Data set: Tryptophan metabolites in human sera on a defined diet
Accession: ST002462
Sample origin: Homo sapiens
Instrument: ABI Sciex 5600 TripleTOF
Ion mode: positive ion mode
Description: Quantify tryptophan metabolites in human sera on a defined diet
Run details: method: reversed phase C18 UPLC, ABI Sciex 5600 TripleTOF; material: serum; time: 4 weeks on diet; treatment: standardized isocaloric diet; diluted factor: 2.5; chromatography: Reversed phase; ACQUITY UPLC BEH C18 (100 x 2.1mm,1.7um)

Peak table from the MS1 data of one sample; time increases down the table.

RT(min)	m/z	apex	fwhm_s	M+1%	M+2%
13.03	221.212	5.8e2	9	-	-
13.03	209.212	5.5e2	14	-	-
13.03	67.033	5.5e2	21	-	-
13.03	281.278	4.9e2	34	-	-
13.03	343.323	4.3e2	34	49	-
13.03	385.377	4.2e2	64	-	-
13.03	163.127	2.8e2	14	-	-
13.03	177.143	2.8e2	9	-	-
13.03	405.271	1.6e2	14	-	-
13.07	412.826	7.6e2	12	-	-
13.07	349.229	6.5e2	14	-	-
13.07	186.169	4.0e2	21	-	-
13.07	351.218	3.3e2	28	-	-
13.07	199.116	3.1e2	7	-	-
13.07	283.210	2.9e2	14	-	-
13.07	297.274	2.8e2	23	-	-
13.07	250.242	2.1e2	12	-	-
13.07	296.219	1.9e2	16	-	-
13.07	323.256	1.2e2	32	-	-
13.11	291.187	6.1e2	23	-	-
13.11	198.205	5.4e2	14	-	-
13.11	384.369	4.7e2	41	39	-
13.11	335.258	4.2e2	14	-	-
13.11	153.141	3.0e2	18	-	-
13.11	251.226	3.0e2	23	-	-
13.11	149.073	2.6e2	7	-	-
13.11	398.809	2.5e2	48	-	-
13.11	414.822	2.5e2	28	-	-
13.11	378.304	2.0e2	16	-	-
13.11	271.217	1.9e2	21	-	-
13.11	378.368	1.4e2	67	-	-
13.11	123.128	9.0e1	11	-	-
13.15	423.284	3.8e2	32	-	-
13.15	227.224	3.5e2	11	-	-
13.15	351.253	2.5e2	76	-	-
13.15	436.392	2.1e2	25	-	-
13.15	445.419	2.0e2	23	-	-
13.15	241.278	1.7e2	37	-	-
13.15	253.168	1.5e2	16	-	-
13.15	393.266	1.5e2	18	-	-
13.15	325.278	1.2e2	16	-	-
13.19	359.262	6.9e2	14	-	-
13.19	337.274	6.6e2	11	-	-
13.19	371.360	6.2e2	48	-	-
13.19	279.224	6.1e2	11	-	-
13.19	403.798	4.3e2	14	-	-
13.19	422.831	4.2e2	11	-	-
13.19	400.817	3.1e2	18	-	-
13.19	111.126	2.8e2	11	-	-
13.19	363.222	2.1e2	41	-	-
13.19	309.202	1.9e2	11	-	-
13.19	311.254	1.7e2	18	-	-
13.19	368.224	1.4e2	23	-	-
13.19	371.143	1.2e2	30	-	-
13.23	430.430	6.8e2	16	-	-
13.23	325.237	5.2e2	14	-	-
13.23	362.308	4.5e2	23	-	-
13.23	449.348	2.5e2	14	-	-
13.23	299.325	2.4e2	9	-	-
13.23	409.264	2.1e2	11	-	-
13.23	404.326	1.9e2	21	-	-
13.26	411.818	4.3e2	57	-	-
13.26	397.880	1.3e2	41	-	-
13.34	125.107	4.9e2	16	-	-
13.34	450.347	4.7e2	16	-	-
13.34	255.222	2.7e2	21	-	-
13.34	296.327	2.1e2	18	-	-
13.38	341.355	7.5e2	14	-	-
13.38	470.423	7.4e2	12	-	-
13.38	114.101	7.3e2	12	-	-
13.38	273.196	7.0e2	14	-	-
13.38	184.091	5.1e2	34	-	-
13.38	156.152	4.0e2	9	-	-
13.38	136.124	4.0e2	18	-	-
13.38	150.141	3.8e2	23	-	-
13.38	285.236	3.7e2	25	-	-
13.38	235.193	3.4e2	23	-	-
13.38	196.190	3.3e2	21	-	-
13.38	337.204	3.1e2	53	-	-
13.38	223.134	3.0e2	9	-	-
13.38	163.164	2.6e2	34	-	-
13.38	283.292	2.6e2	25	-	-
13.38	266.203	2.2e2	23	-	-
13.38	165.107	2.2e2	30	-	-
13.38	143.972	1.8e2	28	-	-
13.38	81.075	1.8e2	23	-	-
13.38	137.144	1.6e2	7	-	-
13.42	318.226	7.4e2	14	-	-
13.42	473.873	6.7e2	16	-	-
13.42	453.392	6.1e2	12	-	-
13.42	298.306	5.3e2	14	-	-
13.42	498.870	5.0e2	9	-	-
13.42	109.110	5.0e2	12	-	-
13.42	495.889	4.5e2	16	-	-
13.42	281.203	4.4e2	14	-	-
13.42	197.173	3.4e2	21	-	-
13.42	142.135	3.4e2	25	-	-
13.42	212.186	3.3e2	16	-	-
13.42	170.134	2.0e2	28	-	-
13.42	123.109	1.7e2	37	-	-
